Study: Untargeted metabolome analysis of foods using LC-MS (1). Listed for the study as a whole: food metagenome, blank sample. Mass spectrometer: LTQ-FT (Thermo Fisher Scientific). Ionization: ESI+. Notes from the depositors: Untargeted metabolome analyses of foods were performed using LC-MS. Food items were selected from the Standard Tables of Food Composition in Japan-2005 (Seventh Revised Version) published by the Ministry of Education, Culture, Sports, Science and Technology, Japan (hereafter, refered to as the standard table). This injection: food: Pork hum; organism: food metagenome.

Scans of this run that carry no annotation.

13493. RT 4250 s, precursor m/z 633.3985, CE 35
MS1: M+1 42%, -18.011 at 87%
m/z:480.289; rel:80 / m/z:483.179; rel:54 / m/z:507.040; rel:46 / m/z:535.276; rel:100 / m/z:545.537; rel:40
m/z:557.472; rel:80 / m/z:572.534; rel:74 / m/z:598.458; rel:99 / m/z:606.372; rel:83 / m/z:616.570; rel:58

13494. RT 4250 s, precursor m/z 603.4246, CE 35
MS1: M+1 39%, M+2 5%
m/z:421.231; rel:8 / m/z:439.316; rel:100 / m/z:457.043; rel:3 / m/z:530.397; rel:3 / m/z:585.244; rel:7

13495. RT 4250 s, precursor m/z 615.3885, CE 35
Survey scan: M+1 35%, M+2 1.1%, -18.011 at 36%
m/z:246.278; rel:10 / m/z:254.175; rel:10 / m/z:303.983; rel:32 / m/z:380.450; rel:25 / m/z:469.546; rel:18
m/z:549.411; rel:100 / m/z:553.864; rel:35 / m/z:583.255; rel:66 / m/z:598.575; rel:41 / m/z:607.825; rel:31

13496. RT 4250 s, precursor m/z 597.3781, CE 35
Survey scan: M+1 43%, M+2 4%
m/z:365.214; rel:9 / m/z:381.456; rel:10 / m/z:391.225; rel:10 / m/z:403.414; rel:18 / m/z:419.298; rel:9
m/z:421.348; rel:92 / m/z:431.309; rel:14 / m/z:439.223; rel:31 / m/z:543.435; rel:10 / m/z:579.474; rel:100

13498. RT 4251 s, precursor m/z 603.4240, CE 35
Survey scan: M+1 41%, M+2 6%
m/z:421.406; rel:14 / m/z:439.347; rel:100 / m/z:457.479; rel:3 / m/z:464.394; rel:4 / m/z:549.352; rel:6
m/z:584.711; rel:7 / m/z:585.549; rel:5

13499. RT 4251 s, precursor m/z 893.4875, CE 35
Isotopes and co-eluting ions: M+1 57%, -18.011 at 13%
m/z:255.031; rel:80 / m/z:539.214; rel:94 / m/z:657.744; rel:67 / m/z:731.510; rel:55 / m/z:800.652; rel:38
m/z:883.436; rel:100

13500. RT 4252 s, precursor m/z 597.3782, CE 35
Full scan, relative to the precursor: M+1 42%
m/z:245.132; rel:19 / m/z:381.366; rel:13 / m/z:403.383; rel:15 / m/z:419.386; rel:12 / m/z:421.385; rel:100
m/z:431.182; rel:18 / m/z:439.456; rel:49 / m/z:459.397; rel:15 / m/z:561.404; rel:17 / m/z:579.407; rel:100

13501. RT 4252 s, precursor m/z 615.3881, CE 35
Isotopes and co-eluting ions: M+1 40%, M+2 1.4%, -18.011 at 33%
m/z:285.081; rel:10 / m/z:421.821; rel:14 / m/z:534.543; rel:19 / m/z:549.013; rel:11 / m/z:554.094; rel:11
m/z:580.114; rel:12 / m/z:582.357; rel:10 / m/z:583.502; rel:57 / m/z:597.995; rel:100 / m/z:598.698; rel:38

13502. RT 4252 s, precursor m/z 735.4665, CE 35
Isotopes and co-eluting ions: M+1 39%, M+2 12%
m/z:343.236; rel:10 / m/z:439.460; rel:100 / m/z:491.210; rel:22 / m/z:603.438; rel:10 / m/z:625.315; rel:11
m/z:647.415; rel:10 / m/z:707.373; rel:11 / m/z:718.480; rel:41

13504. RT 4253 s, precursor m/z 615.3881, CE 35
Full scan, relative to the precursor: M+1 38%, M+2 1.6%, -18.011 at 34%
m/z:211.068; rel:12 / m/z:346.225; rel:12 / m/z:394.081; rel:19 / m/z:440.417; rel:17 / m/z:533.211; rel:26
m/z:563.441; rel:12 / m/z:580.546; rel:19 / m/z:583.320; rel:68 / m/z:597.498; rel:80 / m/z:598.469; rel:100

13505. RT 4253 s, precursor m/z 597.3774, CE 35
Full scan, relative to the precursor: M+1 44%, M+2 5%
m/z:188.970; rel:13 / m/z:245.129; rel:15 / m/z:267.297; rel:17 / m/z:357.311; rel:11 / m/z:365.351; rel:27
m/z:405.313; rel:10 / m/z:421.425; rel:100 / m/z:439.311; rel:27 / m/z:561.615; rel:11 / m/z:579.309; rel:71

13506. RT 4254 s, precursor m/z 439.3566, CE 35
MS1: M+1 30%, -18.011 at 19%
m/z:201.249; rel:4 / m/z:245.226; rel:5 / m/z:259.120; rel:3 / m/z:273.247; rel:7 / m/z:285.190; rel:5
m/z:363.317; rel:5 / m/z:381.411; rel:20 / m/z:403.350; rel:17 / m/z:409.485; rel:4 / m/z:421.399; rel:100
